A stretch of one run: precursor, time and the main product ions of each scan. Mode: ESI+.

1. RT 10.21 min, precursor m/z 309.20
[115.0305,8], [161.0980,4], [193.1183,4], [199.1262,2], [207.1536,7], [208.1306,9], [221.1241,67], [224.1188,2], [225.1335,6], [231.1916,3], [253.1466,100], [263.2439,10], [273.1834,5], [277.1407,50], [281.2065,3], [291.2195,30], [292.2027,2], [309.1988,12]

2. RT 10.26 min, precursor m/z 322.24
[109.1237,7], [137.1765,4], [151.1763,4], [165.0526,5], [179.1583,5], [182.2043,3], [183.1731,3], [191.1642,3], [220.1846,6], [221.2761,4], [233.2302,4], [234.2664,7], [235.1945,4], [236.2879,5], [244.1545,5], [245.2184,6], [252.2177,5], [259.2482,12], [261.2289,4], [262.2363,7], [263.2091,6], [264.2563,11], [266.2747,18], [269.3190,11], [270.3214,5], [271.2910,9], [276.2801,5], [277.2154,15], [279.2196,3], [280.1978,3], [286.1263,12], [287.2301,37], [288.1816,26], [294.2179,8], [304.2442,100], [305.1946,67]

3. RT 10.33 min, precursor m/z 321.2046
[109.0811,8], [119.0765,4], [123.0815,6], [139.1597,4], [149.1067,5], [151.1223,6], [163.1562,4], [165.1177,3], [177.1504,4], [179.1850,3], [181.1322,4], [193.2237,3], [195.0850,4], [203.2235,7], [205.2228,5], [209.0608,4], [221.2615,4], [233.1544,12], [235.1410,15], [237.2130,4], [243.2082,7], [245.2063,3], [247.1769,4], [251.1999,5], [257.1875,4], [261.2045,10], [263.1942,12], [265.2533,5], [269.2149,4], [275.2475,12], [279.1570,6], [285.2079,16], [287.1302,36], [293.1439,6], [303.1861,100], [304.2639,5]

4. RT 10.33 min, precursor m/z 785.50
[133.0856,24], [139.0722,13], [177.1104,5], [225.0386,3], [227.1999,100], [239.1488,3], [241.2929,2], [331.1720,3], [369.7715,2], [415.1881,2], [488.9041,2], [544.4251,2], [739.2676,2]

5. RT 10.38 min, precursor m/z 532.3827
[121.0644,32], [131.0701,3], [133.0856,100], [147.0801,14], [149.0957,4], [163.1116,2], [165.0907,51], [167.1063,3], [177.1116,29], [191.1060,6], [209.1167,26], [211.1326,3], [221.1375,5], [233.1894,45], [235.1318,3], [259.2051,5], [271.1527,3], [277.2155,88], [303.2322,2], [315.1794,7], [321.2417,11], [359.2056,7], [403.2315,32], [515.3562,14]

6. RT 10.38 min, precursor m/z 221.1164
[119.0487,1], [125.0592,1], [133.0643,1], [133.1012,1], [135.0799,1], [137.0594,6], [147.0800,3], [149.0958,1], [151.0750,4], [151.1113,2], [161.0957,1], [165.0542,22], [165.0908,3], [175.1113,3], [179.1062,9], [193.1218,13], [203.1061,1], [203.1425,2], [221.1168,100]

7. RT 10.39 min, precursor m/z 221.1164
[133.1159,2], [137.1635,2], [151.1989,3], [161.2082,3], [165.0507,100], [175.2029,6], [179.1597,10], [193.1541,16], [203.1698,38]

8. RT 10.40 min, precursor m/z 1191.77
[291.0729,20], [309.0927,15], [368.3353,26], [372.1052,8], [446.5126,21], [452.3363,7], [455.5264,16], [539.5867,13], [615.6261,42], [639.3919,9], [643.1779,6], [669.4531,16], [861.2180,17], [893.5161,14], [916.5204,16], [942.7305,7], [961.6215,27], [989.8691,20], [996.7919,10], [1055.4348,20], [1056.6394,50], [1068.3702,12], [1105.8907,21], [1119.7170,36], [1129.8530,26], [1132.0637,23], [1137.3831,21], [1146.7194,28], [1154.9098,30], [1156.0685,28], [1156.9352,43], [1173.7843,100], [1174.7979,45], [1175.6006,7]

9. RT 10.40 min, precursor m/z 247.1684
[107.0487,5], [107.0851,5], [121.0282,3], [121.0644,9], [125.0958,9], [133.0643,3], [135.0801,21], [145.0644,3], [147.0801,7], [149.0594,39], [149.0957,16], [151.0747,3], [159.0800,11], [161.0958,5], [163.0749,18], [163.1114,23], [172.0877,3], [173.0957,20], [173.1319,3], [174.1032,2], [175.1114,11], [177.0905,84], [177.1261,3], [187.1114,7], [189.1271,5], [191.1062,44], [200.1194,8], [201.1270,20], [203.1426,9], [205.1219,3], [211.1112,3], [219.1374,6], [229.1226,3], [229.1581,24], [229.1935,3], [247.1685,100]

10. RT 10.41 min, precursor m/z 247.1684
[107.0828,5], [125.0647,7], [135.1167,5], [149.1121,11], [151.1055,3], [173.0982,2], [175.1989,6], [177.1301,52], [187.1912,5], [189.1436,8], [191.1562,75], [201.1602,6], [203.1327,9], [205.1866,4], [219.2189,7], [229.1895,100]

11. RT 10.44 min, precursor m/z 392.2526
[207.1125,5], [224.1390,2], [308.1960,100], [374.2429,41], [392.2534,20]

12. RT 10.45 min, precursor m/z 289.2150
[95.0850,1], [109.1008,3], [121.1009,1], [123.1164,1], [135.0801,3], [135.1164,2], [137.0957,2], [145.1007,3], [147.0803,1], [147.1166,2], [149.0593,2], [149.0957,2], [149.1321,1], [151.0749,2], [159.1163,2], [161.0961,2], [161.1322,2], [163.1114,3], [165.1270,2], [167.1426,11], [173.1317,2], [205.1210,1], [213.1637,1], [215.1425,5], [215.1792,1], [227.1785,1], [229.1944,4], [231.1740,3], [233.1526,2], [243.1732,2], [243.2099,8], [247.2053,1], [253.1944,5], [271.1689,3], [271.2050,26], [289.2153,100]

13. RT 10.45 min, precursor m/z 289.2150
[85.0766,5], [149.1555,2], [163.0555,2], [167.1163,13], [205.1503,2], [215.1372,4], [229.1457,7], [231.2042,3], [233.1850,4], [243.2424,13], [247.1745,2], [253.1736,10], [261.2644,4], [271.1608,100], [271.8776,3]

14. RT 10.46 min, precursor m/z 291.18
[89.0922,2], [123.1501,2], [133.1259,4], [135.1173,3], [149.1168,7], [151.0797,22], [163.2096,3], [165.1782,4], [169.0792,16], [175.0763,3], [177.2031,2], [179.0286,17], [189.0531,2], [191.2441,4], [193.2339,3], [207.0950,5], [209.1458,3], [217.1948,3], [221.1442,60], [231.2667,4], [233.0988,5], [235.0925,61], [245.1891,10], [249.1093,6], [255.2659,12], [263.1614,3], [273.2031,100]

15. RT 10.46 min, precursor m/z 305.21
[95.0849,2], [109.0646,1], [109.1006,3], [119.0852,2], [121.1007,3], [123.0801,3], [123.1163,11], [135.0801,2], [135.1165,1], [137.0957,1], [137.1320,2], [147.1164,2], [149.0593,8], [155.1429,2], [163.1110,1], [165.0905,2], [165.1270,3], [177.0903,1], [183.1376,5], [191.1067,1], [203.1791,1], [207.1375,1], [227.1785,2], [231.1374,2], [241.1943,4], [245.1891,4], [249.0686,2], [259.2048,7], [263.2000,1], [269.1892,5], [271.2051,2], [277.2155,2], [287.1641,3], [287.1998,23], [288.2064,2], [305.2101,100]

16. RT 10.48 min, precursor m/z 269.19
[95.0601,6], [99.1337,5], [109.1104,31], [123.1184,32], [125.1075,2], [127.0953,36], [137.1078,16], [145.1440,3], [147.1772,4], [149.1764,7], [153.1506,2], [155.1664,3], [159.1520,2], [161.1179,3], [163.1197,13], [165.1889,5], [169.1723,3], [177.1443,9], [181.1329,2], [183.2225,3], [185.1078,11], [191.1537,10], [193.1740,6], [195.1477,6], [199.1054,4], [207.1889,6], [209.1153,10], [211.1846,12], [213.1144,19], [223.2393,12], [225.1647,16], [227.2182,22], [233.2053,88], [237.1304,8], [241.1997,13], [251.1786,100]

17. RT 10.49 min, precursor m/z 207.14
[57.0389,86], [83.1081,3], [85.0480,6], [101.1365,10], [107.0633,4], [111.1007,5], [121.1021,12], [121.9896,3], [123.1107,76], [124.0687,26], [125.1379,5], [133.0685,7], [135.0956,11], [137.1129,58], [147.1817,11], [149.1184,30], [151.1109,57], [165.1645,24], [179.2136,14], [189.1258,100]

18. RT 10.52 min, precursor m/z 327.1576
[149.0594,4], [177.0542,4], [205.0854,67], [281.1163,5], [309.1477,100]

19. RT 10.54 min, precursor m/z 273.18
[123.0679,4], [135.0956,3], [147.1603,3], [149.0502,8], [161.0400,3], [163.2115,6], [173.1229,4], [175.1667,4], [185.1028,3], [189.2008,7], [190.9569,2], [199.1934,6], [201.1089,4], [203.1385,6], [213.1269,5], [215.1293,8], [217.1338,88], [227.1909,6], [229.1875,5], [231.2219,8], [240.2658,3], [245.2398,11], [255.1485,100], [256.1612,6]

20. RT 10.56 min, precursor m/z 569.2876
[135.0639,37], [149.0026,3], [159.0599,5], [173.0714,8], [191.0993,3], [265.1288,20], [283.1388,8], [285.1436,64], [307.1858,2], [325.1938,64], [327.1895,32], [457.2473,7], [475.3342,3], [485.2677,3], [486.3531,8], [487.3340,3], [497.1468,12], [498.0309,5], [511.3362,2], [551.3110,6], [552.4053,9], [560.3120,100], [561.0481,39]

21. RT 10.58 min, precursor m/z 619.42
[559.4532,39], [602.4272,100], [603.4799,16]

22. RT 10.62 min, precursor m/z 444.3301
[121.0644,35], [133.0856,51], [147.0801,8], [165.0906,54], [177.1116,11], [209.1166,26], [227.1274,7], [233.1893,18], [271.1531,6], [277.2155,32], [315.1792,100], [321.2408,3], [427.3039,11]

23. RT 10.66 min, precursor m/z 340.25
[152.1582,2], [197.1411,2], [219.0700,4], [267.1786,6], [271.1546,3], [276.2270,3], [282.2751,4], [283.1744,4], [284.2518,15], [289.3042,4], [294.3278,4], [302.3329,3], [304.3100,12], [305.2256,4], [312.3087,5], [322.2299,100], [323.2021,12]

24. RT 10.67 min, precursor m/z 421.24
[319.1954,100], [337.1859,17], [375.3100,8], [376.2850,56], [403.2522,4]

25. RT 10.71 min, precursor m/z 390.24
[223.1214,4], [306.2230,100], [307.1726,18], [362.2748,6], [372.2749,5]

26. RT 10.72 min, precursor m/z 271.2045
[119.1412,3], [121.0792,4], [123.1477,2], [125.1622,2], [133.1148,6], [145.1196,10], [147.0957,12], [157.1729,2], [159.1172,3], [161.2045,8], [163.1816,6], [165.1149,18], [169.1036,3], [171.2021,3], [173.1961,7], [177.2249,6], [183.1055,4], [185.2326,2], [187.1048,10], [191.1418,3], [197.1685,9], [199.1981,3], [201.1296,7], [209.1638,6], [211.2379,12], [213.1304,9], [215.1389,47], [225.1642,3], [227.1895,11], [229.1725,14], [243.2438,37], [253.2075,100], [256.2419,3]

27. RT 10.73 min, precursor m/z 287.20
[109.0453,4], [135.0857,4], [149.1075,3], [159.1688,2], [161.1153,5], [163.1539,3], [181.2185,2], [185.2047,2], [187.1929,4], [191.1591,4], [193.1859,3], [199.2352,2], [201.2003,2], [203.1239,3], [205.1803,2], [211.2650,2], [213.2297,5], [215.2034,4], [217.1970,6], [225.2119,2], [227.1470,14], [229.1756,10], [231.1424,11], [241.1865,18], [243.2063,8], [245.2053,13], [251.2027,5], [259.2003,19], [269.1945,100], [270.2495,2]

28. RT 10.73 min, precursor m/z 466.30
[235.1183,10], [236.1261,8], [253.1289,6], [263.1130,3], [291.1933,100], [319.1753,5], [320.1831,5], [337.1859,14], [375.2502,36]

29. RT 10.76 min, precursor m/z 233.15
[107.1400,8], [109.1142,8], [121.1074,6], [123.1324,12], [135.0767,49], [149.0763,44], [151.1842,4], [159.1595,3], [163.1381,67], [173.1483,6], [175.1792,12], [177.1041,46], [187.1462,13], [189.1860,8], [191.1753,34], [205.1369,38], [215.1548,100]

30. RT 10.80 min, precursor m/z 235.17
[55.0338,2], [69.0675,6], [83.0940,18], [85.0277,2], [97.0940,32], [111.1212,10], [113.0607,17], [121.1566,3], [133.1619,3], [135.0950,34], [137.0316,16], [139.0624,3], [147.1073,6], [149.0788,10], [151.0529,42], [161.1288,13], [163.1685,4], [165.0649,73], [167.0921,8], [175.1621,17], [177.1129,10], [179.1213,55], [189.1896,11], [191.1269,6], [193.1306,25], [199.0824,4], [207.1644,24], [217.1122,100], [217.7998,3]

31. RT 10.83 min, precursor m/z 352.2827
[85.0376,3], [109.1290,3], [138.1004,11], [147.1196,3], [149.1792,3], [167.1415,3], [193.1743,6], [211.2110,3], [222.2109,2], [224.1419,2], [229.2691,6], [243.2119,11], [253.2797,9], [256.1629,2], [261.1969,5], [271.1634,68], [289.2044,100], [306.3059,4], [307.2088,45], [310.3462,3], [317.2227,5], [320.2752,2], [334.2726,44], [335.2856,55]

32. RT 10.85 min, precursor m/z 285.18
[85.0819,9], [109.1306,2], [123.1416,2], [135.1009,4], [149.1412,5], [159.1045,3], [161.1147,2], [163.1453,4], [173.2254,3], [175.1311,3], [183.1607,3], [185.1553,3], [187.2225,5], [189.1060,4], [197.1816,7], [201.1071,5], [207.1613,2], [211.1725,5], [213.1925,5], [215.2531,4], [223.1873,2], [225.0790,21], [227.1236,8], [229.1151,29], [239.1788,12], [241.1766,5], [243.1645,14], [249.2323,8], [253.2758,3], [257.1886,16], [267.1859,100], [268.2830,2]

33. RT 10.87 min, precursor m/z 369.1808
[123.1206,2], [149.1371,8], [191.0967,4], [247.1100,67], [249.1490,4], [271.2346,2], [281.2726,2], [295.2544,4], [306.2337,3], [309.2347,5], [311.1974,2], [313.0992,100], [323.2526,5], [327.0923,7], [333.3708,5], [337.2420,2], [351.2270,42], [352.3004,4]

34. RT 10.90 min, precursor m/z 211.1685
[95.0487,1], [95.0850,9], [97.1007,4], [109.0644,3], [109.1008,16], [111.1163,2], [113.0593,2], [123.0801,8], [123.1165,8], [127.0750,13], [129.0907,1], [137.0958,4], [137.1325,1], [141.0907,7], [143.1061,1], [151.1116,2], [151.1476,1], [155.0847,1], [155.1065,4], [165.1633,18], [169.1006,1], [169.1219,1], [193.1580,2], [211.1688,100]

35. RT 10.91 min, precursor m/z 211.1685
[71.0599,4], [97.1115,12], [109.1183,26], [111.1310,6], [123.0610,16], [127.0760,21], [129.1568,2], [135.1422,2], [137.1210,10], [141.0750,15], [151.1229,6], [155.1098,15], [165.1774,100], [169.1337,3], [175.1924,3], [193.1955,23]

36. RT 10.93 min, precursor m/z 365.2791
[123.0510,4], [140.1640,2], [149.1145,5], [151.1251,3], [163.1365,2], [165.0926,2], [193.1394,3], [201.1276,3], [205.1330,3], [211.1745,2], [221.2476,3], [233.1447,8], [239.1872,4], [243.1686,2], [249.1042,5], [253.1995,4], [263.1704,3], [265.1810,2], [267.2799,2], [289.2239,4], [291.3000,3], [305.2745,10], [307.2450,22], [309.1703,5], [319.2538,19], [320.2283,5], [321.2802,4], [323.2483,3], [329.3198,9], [333.2931,13], [337.2583,2], [347.2488,100], [348.1865,5]

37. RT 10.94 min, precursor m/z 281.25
[95.0794,3], [111.1111,2], [123.0979,11], [127.1640,2], [135.0568,3], [137.1006,5], [139.1452,3], [141.1233,2], [145.0982,5], [147.1302,2], [149.0918,5], [150.0960,3], [151.1651,7], [155.1718,3], [163.2115,4], [165.1252,4], [167.1818,2], [169.2071,4], [179.1617,3], [181.2038,2], [183.1872,2], [193.1581,2], [197.2310,4], [205.1545,7], [206.1003,8], [207.0774,22], [211.2332,3], [221.1775,5], [223.1990,13], [225.2251,7], [235.1585,7], [239.2761,4], [245.2160,30], [253.2531,4], [263.2427,100], [264.1920,4]

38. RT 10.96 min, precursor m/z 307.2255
[95.0849,7], [107.0852,8], [109.1007,13], [113.0593,3], [121.1004,4], [123.0797,3], [123.1164,8], [125.0956,3], [135.1160,4], [137.0961,3], [137.1322,4], [145.1007,11], [147.1163,5], [149.0594,4], [149.0956,5], [153.1266,5], [159.1165,4], [161.1319,4], [163.1115,6], [165.1268,3], [177.1631,3], [187.1474,3], [197.1333,4], [201.1644,3], [203.1788,6], [219.1739,6], [229.1942,23], [231.1736,22], [243.2098,18], [247.2049,9], [253.1946,9], [261.2195,4], [263.1989,3], [271.2049,79], [289.2152,100], [307.2255,82]

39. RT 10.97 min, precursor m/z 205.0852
[121.0831,5], [124.1248,2], [135.1092,57], [149.0359,100], [161.1325,3], [163.1676,18], [177.2051,10], [187.2099,17], [188.2053,3], [203.0715,3]

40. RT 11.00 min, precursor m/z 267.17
[99.0212,7], [155.0382,20], [209.2304,4], [211.0989,100], [225.1458,3], [231.2164,6], [249.2151,14]

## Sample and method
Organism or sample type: Homo sapiens
Instrument: LTQ Orbitrap Velos
Preparation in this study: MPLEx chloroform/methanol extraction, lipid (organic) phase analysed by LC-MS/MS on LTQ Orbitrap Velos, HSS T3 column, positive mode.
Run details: extract: MPLEx chloroform phase (lipids); material: primary human microvascular endothelial cells; time: 36 h; method: lipidomics, positive mode, HSS T3 column, LTQ Orbitrap Velos; treatment: mock infection
Title: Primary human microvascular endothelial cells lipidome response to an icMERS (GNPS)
